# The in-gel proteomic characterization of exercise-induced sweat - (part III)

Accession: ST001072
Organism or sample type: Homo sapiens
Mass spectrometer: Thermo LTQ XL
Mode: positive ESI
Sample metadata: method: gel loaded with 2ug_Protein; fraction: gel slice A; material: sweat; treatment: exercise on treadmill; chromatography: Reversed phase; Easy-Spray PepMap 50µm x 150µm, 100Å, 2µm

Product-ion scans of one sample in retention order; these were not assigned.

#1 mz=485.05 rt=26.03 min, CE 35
MAJOR, >30%: [274.08	425.01]
MODERATE, 5-30%: [232.07	233.95	336.06	379.06	466.11	467.14]
MINOR, <5%: [200.09	265.98	288.11	351.12	468.09]

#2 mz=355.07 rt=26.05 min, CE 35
MAJOR, >30%: [267.01]
MODERATE, 5-30%: [284.93	337.11]
MINOR, <5%: [311.19	338.09	339.06]

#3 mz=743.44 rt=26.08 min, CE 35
MAJOR, >30%: [699.47	725.53]
MODERATE, 5-30%: [255.23	272.14	320.15	337.27	436.12	454.27	472.39	664.52	681.43	713.51	724.83	726.42]

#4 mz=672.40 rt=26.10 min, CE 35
MAJOR, >30%: [255.17	628.46	654.48]
MODERATE, 5-30%: [270.07	272.18	368.26	385.42	472.45	610.40	637.42	642.51	655.47]
MINOR, <5%: [593.54	653.68]

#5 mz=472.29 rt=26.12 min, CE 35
MAJOR, >30%: [255.15	272.16]
MODERATE, 5-30%: [140.05	158.17	175.10	212.08	254.34	280.14	426.21	442.24	453.78	454.42	455.31]
MINOR, <5%: [436.19]

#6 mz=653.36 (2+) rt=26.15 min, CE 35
MAJOR, >30%: [251.16	956.50	1055.66]
MODERATE, 5-30%: [332.18	465.30	524.00	594.40	595.18	644.38	712.49	841.49	1046.50	1056.73	1168.71]

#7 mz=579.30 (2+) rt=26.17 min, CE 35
MAJOR, >30%: [570.56]
MODERATE, 5-30%: [383.13	454.15	459.32	561.21	562.03	569.30	572.42	687.45	758.42	873.54]
MINOR, <5%: [345.30	551.20	568.45]

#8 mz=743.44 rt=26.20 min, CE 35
MAJOR, >30%: [699.52	725.56]
MODERATE, 5-30%: [255.16	272.15	320.29	337.07	436.15	454.21	472.37	681.54	707.49	713.50	724.81	726.53]

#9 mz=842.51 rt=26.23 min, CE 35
MAJOR, >30%: [436.17	798.52	824.63]
MODERATE, 5-30%: [255.22	272.23	353.14	454.17	472.34	535.15	553.38	571.33	812.65	823.98	825.55]

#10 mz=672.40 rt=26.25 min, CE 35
MAJOR, >30%: [255.15	628.44]
MODERATE, 5-30%: [270.13	272.18	472.34	593.49	637.49	642.47	653.90	654.51	655.45]
MINOR, <5%: [368.33	385.29	454.35]

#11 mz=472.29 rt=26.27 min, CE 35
MAJOR, >30%: [255.10	272.13]
MODERATE, 5-30%: [140.10	158.05	175.12	212.07	280.12	426.12	442.29	453.72	454.41	455.27]
MINOR, <5%: [436.34	437.31]

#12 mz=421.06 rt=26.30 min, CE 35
MAJOR, >30%: [209.98	404.08]
MODERATE, 5-30%: [402.18	403.21]

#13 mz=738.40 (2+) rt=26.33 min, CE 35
MAJOR, >30%: [376.32	489.34	588.39	608.48	720.97	830.51	958.57	970.53	987.58	1083.54	1086.64	1100.54	1215.69	1228.63]

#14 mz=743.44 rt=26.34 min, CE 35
MAJOR, >30%: [699.55	725.45]
MODERATE, 5-30%: [255.15	272.10	320.18	337.13	385.30	436.14	454.21	472.32	664.54	681.42	713.55	726.53]

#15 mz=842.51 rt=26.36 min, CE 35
MAJOR, >30%: [436.16	798.52	824.62]
MODERATE, 5-30%: [255.24	272.26	454.23	472.36	535.22	553.30	571.45	780.54	812.69	823.79	825.65]

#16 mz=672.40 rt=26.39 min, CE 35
MAJOR, >30%: [628.44]
MODERATE, 5-30%: [254.66	255.29	270.13	272.17	383.12	385.39	472.48	637.46	642.45	653.93	654.57	655.46]
MINOR, <5%: [593.30]

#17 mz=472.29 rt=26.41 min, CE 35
MAJOR, >30%: [255.07	272.19]
MODERATE, 5-30%: [140.09	158.09	175.14	212.08	280.24	426.23	442.31	453.71	454.34	455.23]
MINOR, <5%: [436.26	437.28]

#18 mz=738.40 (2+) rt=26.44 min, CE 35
MAJOR, >30%: [376.21	489.31	588.39	590.71	599.72	721.15	830.59	958.54	970.52	987.49	1086.63	1100.54	1215.67	1228.62]

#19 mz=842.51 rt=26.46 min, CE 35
MAJOR, >30%: [436.19	798.54	824.61]
MODERATE, 5-30%: [255.12	272.26	353.05	454.25	472.29	535.43	553.40	571.53	812.62	823.81	825.54]

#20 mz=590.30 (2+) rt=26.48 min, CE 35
MAJOR, >30%: [293.08	404.23	517.34	645.43	758.56	776.35	887.56]
MODERATE, 5-30%: [265.08	303.27	422.15	535.31	572.40	663.26	948.50]

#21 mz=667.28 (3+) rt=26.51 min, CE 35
MAJOR, >30%: [648.43	649.27	650.28	657.68]
MODERATE, 5-30%: [440.90	553.19	603.75	619.39	628.38	631.42	632.35	647.13	658.35	745.48]

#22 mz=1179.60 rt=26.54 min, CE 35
MAJOR, >30%: [758.47	887.61	1135.59	1161.64	1162.54]
MODERATE, 5-30%: [422.19	517.28	628.57	645.23	740.60	869.66	1143.81	1144.64	1157.59]

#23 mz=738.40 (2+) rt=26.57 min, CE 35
MAJOR, >30%: [376.26	489.38	588.41	608.50	716.54	720.85	830.54	958.63	970.54	987.52	1086.58	1100.57	1215.69	1228.66]

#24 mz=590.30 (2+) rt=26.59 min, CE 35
MAJOR, >30%: [293.03	404.25	517.40	645.40	758.47	776.36	887.55]
MODERATE, 5-30%: [303.19	422.10	535.14	572.41	573.09	581.62	663.24]

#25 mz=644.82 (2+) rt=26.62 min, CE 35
MAJOR, >30%: [627.41	628.47]
MODERATE, 5-30%: [375.30	456.31	474.40	537.92	602.35	610.46	626.32	635.16	715.55	802.51	896.48	1046.65]

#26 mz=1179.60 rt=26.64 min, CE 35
MAJOR, >30%: [758.53	887.59	1135.68	1161.71]
MODERATE, 5-30%: [422.03	645.37	776.53	869.54	1033.63	1117.65	1143.65	1144.69	1160.39	1162.79]

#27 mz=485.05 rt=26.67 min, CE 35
MAJOR, >30%: [274.15	425.03]
MODERATE, 5-30%: [232.05	234.13	266.02	336.03	379.03	466.15	467.16]
MINOR, <5%: [199.98	351.23	366.02	468.12]

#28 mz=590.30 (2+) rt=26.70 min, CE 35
MAJOR, >30%: [293.04	404.21	517.41	572.47	573.26	581.28	645.49	758.53	776.33	887.58]
MODERATE, 5-30%: [422.14	535.24	571.62	663.22]

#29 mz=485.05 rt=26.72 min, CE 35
MAJOR, >30%: [274.12	425.11]
MODERATE, 5-30%: [231.94	234.03	336.07	379.07	466.11	467.09]
MINOR, <5%: [200.01	266.08	288.07	426.03	468.11]

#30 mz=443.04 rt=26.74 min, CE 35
MAJOR, >30%: [199.97	264.94	265.96	424.03	425.14	426.07]
MODERATE, 5-30%: [232.04	267.07	309.09	310.09	323.23	336.07	384.08	427.01]

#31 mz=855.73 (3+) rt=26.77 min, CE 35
MAJOR, >30%: [965.60	966.26	1081.35]
MODERATE, 5-30%: [618.18	810.67	812.54	837.62	838.59	844.13	957.11	1001.14	1001.80	1082.25	1174.47]

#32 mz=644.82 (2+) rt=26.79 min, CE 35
MAJOR, >30%: [627.23	628.36]
MODERATE, 5-30%: [304.11	375.21	456.44	474.45	581.10	602.48	626.11	635.09	771.39	795.37	802.64	896.50]

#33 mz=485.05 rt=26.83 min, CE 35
MAJOR, >30%: [274.00	425.03]
MODERATE, 5-30%: [232.00	234.01	336.15	379.06	466.16	467.16]
MINOR, <5%: [200.05	265.95	288.13	350.93	468.09	475.40]

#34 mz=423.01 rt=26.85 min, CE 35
MAJOR, >30%: [264.98	413.34]
MODERATE, 5-30%: [180.96	210.06	211.04	293.02	404.00	405.10	414.05]
MINOR, <5%: [147.98	199.86	212.02	392.91	406.16]

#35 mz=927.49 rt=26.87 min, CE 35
MAJOR, >30%: [909.57	910.63]
MODERATE, 5-30%: [293.20	359.26	395.12	406.22	541.15	569.33	634.48	654.31	708.34	892.56	893.62	908.62]

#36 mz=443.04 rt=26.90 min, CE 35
MAJOR, >30%: [200.00	264.99	265.99	424.10	425.07	426.03]
MODERATE, 5-30%: [232.01	309.15	310.13	323.05	336.09	384.16	427.09	433.48]

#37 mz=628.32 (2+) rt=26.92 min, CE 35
MAJOR, >30%: [610.11	611.03	618.69	619.43	738.44	851.58	1071.58]
MODERATE, 5-30%: [518.29	523.32	527.54	536.31	593.26	606.37	609.33]

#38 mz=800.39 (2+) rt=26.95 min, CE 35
MAJOR, >30%: [635.39	750.47	782.64	851.37	950.50	965.41	1154.58]
MODERATE, 5-30%: [632.35	693.36	731.35	749.42	947.48	1097.57	1241.58]

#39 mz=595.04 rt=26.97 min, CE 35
MAJOR, >30%: [265.99	351.99	418.07	475.05	578.12]
MODERATE, 5-30%: [231.99	265.00	386.12	419.18	472.11	488.14	576.31	577.35	585.04]

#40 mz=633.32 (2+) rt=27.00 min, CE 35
MAJOR, >30%: [361.38	572.67	607.41	614.31	615.23	616.08	623.61	624.49	850.63	979.60	1050.61]
MODERATE, 5-30%: [422.13	460.38	888.42]

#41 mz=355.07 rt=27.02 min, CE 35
MAJOR, >30%: [267.00]
MODERATE, 5-30%: [285.05	337.12]
MINOR, <5%: [284.45	336.32	338.21	339.19]

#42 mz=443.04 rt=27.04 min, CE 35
MAJOR, >30%: [199.93	264.93	266.01	424.36	425.18	426.11]
MODERATE, 5-30%: [231.97	308.13	309.11	310.00	323.04	336.12	427.20	433.36]

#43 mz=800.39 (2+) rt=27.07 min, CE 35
MAJOR, >30%: [635.38	750.46	782.48	851.43	950.52	965.52	1154.59]
MODERATE, 5-30%: [578.38	632.36	731.39	749.52	783.08	1097.57	1241.60]

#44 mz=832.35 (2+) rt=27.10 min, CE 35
MAJOR, >30%: [272.16	401.28	587.41	875.50	989.51	1117.52	1232.57	1233.63	1246.49	1263.54	1375.57	1392.57	1393.56]
MODERATE, 5-30%: [715.47]

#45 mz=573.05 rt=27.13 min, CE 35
MAJOR, >30%: [209.97	555.29	556.17]
MODERATE, 5-30%: [177.98	255.13	256.19	420.91	458.22	459.21	537.48	542.32	554.40	563.21	564.11]

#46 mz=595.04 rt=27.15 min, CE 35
MAJOR, >30%: [266.02	352.07	418.07	475.09	577.17	578.06]
MODERATE, 5-30%: [232.02	265.07	386.11	472.14	484.30	576.33	585.36	586.13]

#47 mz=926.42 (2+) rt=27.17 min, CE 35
MAJOR, >30%: [870.00	908.71]
MODERATE, 5-30%: [447.30	804.31	809.53	861.05	895.45	899.69	903.64	907.51	909.46	912.39	1178.62	1405.41]

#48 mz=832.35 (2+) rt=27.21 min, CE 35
MAJOR, >30%: [272.15	401.23	587.34	814.67	875.46	989.48	1117.55	1232.59	1263.46	1392.52]
MODERATE, 5-30%: [715.43	1246.45	1374.58	1375.51]

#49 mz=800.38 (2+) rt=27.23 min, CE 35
MAJOR, >30%: [635.34	731.40	750.45	782.61	851.45	950.50	965.47	1154.58]
MODERATE, 5-30%: [578.38	749.43	781.50	947.45	1097.65	1241.52]

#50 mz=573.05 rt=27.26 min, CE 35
MAJOR, >30%: [209.98	555.22	556.02]
MODERATE, 5-30%: [178.11	255.13	256.12	404.11	459.04	537.33	542.25	554.29	563.29	564.02]
MINOR, <5%: [529.26]

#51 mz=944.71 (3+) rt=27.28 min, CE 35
MAJOR, >30%: [853.71	1280.29]
MODERATE, 5-30%: [847.32	848.00	850.14	927.47	930.18	933.20	1152.29	1279.61]
MINOR, <5%: [926.49	1059.43	1060.12	1271.01]

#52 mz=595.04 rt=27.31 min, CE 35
MAJOR, >30%: [266.08	352.09	418.08	475.13	578.15]
MODERATE, 5-30%: [232.05	265.06	386.14	472.23	558.99	576.36	577.22	585.24	586.15]

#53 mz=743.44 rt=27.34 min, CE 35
MAJOR, >30%: [699.48	725.57]
MODERATE, 5-30%: [255.13	272.11	320.22	337.09	385.26	436.22	454.16	472.40	707.50	713.49	724.91	726.54]

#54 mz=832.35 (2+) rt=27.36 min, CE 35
MAJOR, >30%: [272.10	401.34	587.28	814.61	875.51	989.56	1117.57	1232.62	1263.48	1392.56]
MODERATE, 5-30%: [715.40	1246.41	1374.55	1375.49]

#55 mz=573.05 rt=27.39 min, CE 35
MAJOR, >30%: [210.04	554.52	555.39	556.13]
MODERATE, 5-30%: [255.17	256.17	404.10	421.05	458.96	537.26	538.34	563.29	564.14]
MINOR, <5%: [178.03]

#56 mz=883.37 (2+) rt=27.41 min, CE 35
MAJOR, >30%: [637.41	765.47	766.58	863.20	865.65	912.50	1056.51	1113.57]
MODERATE, 5-30%: [580.35	708.50	722.96	864.71	1111.43	1284.63]

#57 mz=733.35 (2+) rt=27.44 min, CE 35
MAJOR, >30%: [507.45	608.53	679.40	714.34	715.34	716.23	808.51	1051.54]
MODERATE, 5-30%: [322.18	724.18	858.40	937.45	959.36	1144.56]

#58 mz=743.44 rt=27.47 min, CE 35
MAJOR, >30%: [699.45	725.42]
MODERATE, 5-30%: [255.20	272.28	320.15	337.03	385.26	436.34	454.21	472.27	664.49	707.55	713.48	726.46]

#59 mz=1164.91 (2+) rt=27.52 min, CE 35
MAJOR, >30%: [639.32	825.35	1079.19	1116.39	1147.20	1332.52	1476.60	1563.59]
MODERATE, 5-30%: [956.43	1110.76	1477.60	1564.56	1690.53	1824.61]

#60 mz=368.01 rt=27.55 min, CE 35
MAJOR, >30%: [264.98	266.09	349.17	350.09	351.15]
MODERATE, 5-30%: [199.92	208.20	232.03	234.04	271.07	322.07	325.27	326.99	358.34]

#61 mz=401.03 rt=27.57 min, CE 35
MAJOR, >30%: [209.98	383.13]
MODERATE, 5-30%: [263.92	266.01	272.21	382.22	384.05	385.03]
MINOR, <5%: [135.07	187.96	249.00	265.01	336.07	386.06]

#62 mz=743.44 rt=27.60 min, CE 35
MAJOR, >30%: [699.47	725.58]
MODERATE, 5-30%: [255.08	272.24	320.23	337.12	368.28	385.41	436.20	454.22	472.30	713.35	724.84	726.51]

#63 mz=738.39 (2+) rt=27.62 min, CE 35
MAJOR, >30%: [376.25	489.31	625.45	675.48	716.47	721.19	830.55	888.49	958.62	987.52	1035.58	1086.68	1100.52	1228.57]

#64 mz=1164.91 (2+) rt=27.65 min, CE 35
MAJOR, >30%: [639.37	825.40	956.42	1078.92	1116.55	1147.24	1332.79	1419.45	1476.64	1563.59	1664.67	1690.65	1824.79]
MODERATE, 5-30%: [1070.13]

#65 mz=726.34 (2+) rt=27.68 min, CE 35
MAJOR, >30%: [557.42	609.36	707.68	708.53	717.30	846.44	895.41	975.55	1104.62]
MODERATE, 5-30%: [389.33	606.35	690.06	709.46	1063.44]

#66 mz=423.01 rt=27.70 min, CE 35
MAJOR, >30%: [264.95]
MODERATE, 5-30%: [180.95	293.06	404.06	405.06	413.37]
MINOR, <5%: [147.98	200.01	209.97	210.97	232.01	364.01]

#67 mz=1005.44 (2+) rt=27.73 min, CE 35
MAJOR, >30%: [620.35	751.36	880.47	884.18	987.87	988.67	1121.55	1364.65	1566.69	1567.75]
MODERATE, 5-30%: [426.17	991.55	1259.55	1390.58]

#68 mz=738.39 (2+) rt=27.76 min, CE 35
MAJOR, >30%: [376.24	489.30	588.40	716.43	720.60	721.36	830.60	888.43	958.61	987.41	1035.35	1086.50	1100.60	1228.60]

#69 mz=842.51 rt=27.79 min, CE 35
MAJOR, >30%: [798.62	824.55]
MODERATE, 5-30%: [255.09	272.20	436.10	454.09	472.38	535.18	553.33	571.50	780.55	812.72	823.53	825.62]

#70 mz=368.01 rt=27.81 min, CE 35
MAJOR, >30%: [265.00	266.00	349.25	350.14]
MODERATE, 5-30%: [200.06	232.00	234.08	271.29	291.96	307.26	322.04	325.22	327.18	351.16]

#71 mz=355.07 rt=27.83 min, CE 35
MAJOR, >30%: [266.97]
MODERATE, 5-30%: [284.86	337.06]
MINOR, <5%: [338.04	339.08]

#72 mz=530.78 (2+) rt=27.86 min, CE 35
MAJOR, >30%: [733.41	846.54]
MODERATE, 5-30%: [187.13	214.98	423.70	443.24	505.26	509.79	511.32	512.23	513.20	521.87	556.40	618.45]

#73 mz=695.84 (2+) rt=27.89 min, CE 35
MAJOR, >30%: [662.38	686.89]
MODERATE, 5-30%: [462.34	581.32	591.32	677.87	678.60	775.51	783.31	862.60	933.55	1062.65	1175.68]
MINOR, <5%: [440.27]

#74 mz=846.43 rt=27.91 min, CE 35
MAJOR, >30%: [618.40]
MODERATE, 5-30%: [390.23	828.42	829.41]
MINOR, <5%: [827.40]

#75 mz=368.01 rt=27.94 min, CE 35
MAJOR, >30%: [264.96	266.00	350.06]
MODERATE, 5-30%: [200.17	232.09	234.00	271.11	307.21	322.11	323.12	327.06	339.19	349.17	351.16]

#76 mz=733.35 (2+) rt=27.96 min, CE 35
MAJOR, >30%: [390.28	618.35	715.24	716.29]
MODERATE, 5-30%: [373.35	488.18	507.42	559.36	608.48	679.44	714.27	724.49	808.58	1051.54]

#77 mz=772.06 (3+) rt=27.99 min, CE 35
MAJOR, >30%: [507.99	641.95	650.95	1014.63	1300.67]
MODERATE, 5-30%: [601.42	632.85	637.03	754.33	1015.76	1035.19	1084.47	1201.44	1301.72]

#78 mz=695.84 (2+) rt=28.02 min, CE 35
MAJOR, >30%: [662.39	678.20	686.89]
MODERATE, 5-30%: [462.30	581.00	591.38	677.38	775.57	783.48	862.61	933.53	1062.74	1175.67]
MINOR, <5%: [685.97]

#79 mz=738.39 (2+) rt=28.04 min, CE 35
MAJOR, >30%: [376.29	489.31	529.19	588.29	716.51	719.62	720.64	721.41	830.57	958.56	970.52	1086.56	1100.57	1228.59]

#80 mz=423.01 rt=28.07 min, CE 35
MAJOR, >30%: [264.95]
MODERATE, 5-30%: [181.02	293.01	404.08	405.06	413.40]
MINOR, <5%: [148.06	200.01	209.97	211.04	231.98	233.96	265.93	364.07]

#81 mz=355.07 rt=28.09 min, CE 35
MAJOR, >30%: [266.96]
MODERATE, 5-30%: [285.09	337.13]
MINOR, <5%: [339.05]

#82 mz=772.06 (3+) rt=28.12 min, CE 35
MAJOR, >30%: [507.94	642.14	651.00	1014.71	1300.65]
MODERATE, 5-30%: [601.28	632.78	674.29	753.72	754.55	1015.71	1035.27	1084.80	1301.73]

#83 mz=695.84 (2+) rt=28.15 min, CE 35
MAJOR, >30%: [662.36	678.21	686.93]
MODERATE, 5-30%: [462.39	581.19	591.43	677.17	775.51	783.36	862.52	933.53	1062.65	1175.64]
MINOR, <5%: [675.16]

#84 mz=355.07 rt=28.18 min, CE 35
MAJOR, >30%: [267.01]
MODERATE, 5-30%: [284.99	337.13]
MINOR, <5%: [338.11	339.10]

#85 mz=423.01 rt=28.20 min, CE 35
MAJOR, >30%: [264.95]
MODERATE, 5-30%: [180.95	293.14	404.29	405.18	413.52]
MINOR, <5%: [148.06	200.03	232.04	233.96	265.96	276.11]

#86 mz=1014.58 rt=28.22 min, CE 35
MAJOR, >30%: [652.34	670.44	751.36	769.40	868.61	995.89	996.68	997.72]
MODERATE, 5-30%: [571.41	730.45	850.34	899.78	965.19	978.40]

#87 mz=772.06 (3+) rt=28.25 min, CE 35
MAJOR, >30%: [507.89	650.76	717.40	753.40	754.42	826.42	1014.59	1300.65]
MODERATE, 5-30%: [601.08	690.27	725.56	763.10	1072.59	1084.48]

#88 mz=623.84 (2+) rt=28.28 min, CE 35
MAJOR, >30%: [550.31	605.02	605.77	606.65	663.40	1005.54]
MODERATE, 5-30%: [242.08	422.25	508.98	577.99	614.13	615.26	877.61	1100.62]

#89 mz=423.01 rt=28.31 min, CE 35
MAJOR, >30%: [264.95]
MODERATE, 5-30%: [180.96	293.04	404.04	405.07	413.44]
MINOR, <5%: [210.04	231.86	265.98	402.02]

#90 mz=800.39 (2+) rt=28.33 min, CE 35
MAJOR, >30%: [635.35	683.43	684.52	700.15	750.51	781.63	782.54	783.50	851.57	950.53	965.43]
MODERATE, 5-30%: [764.03	1097.59	1154.52]

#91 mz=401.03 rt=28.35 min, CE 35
MAJOR, >30%: [210.03	383.08]
MODERATE, 5-30%: [187.94	248.99	263.85	264.86	266.01	272.18	335.98	382.16	384.09	385.02	386.07]
MINOR, <5%: [233.84]
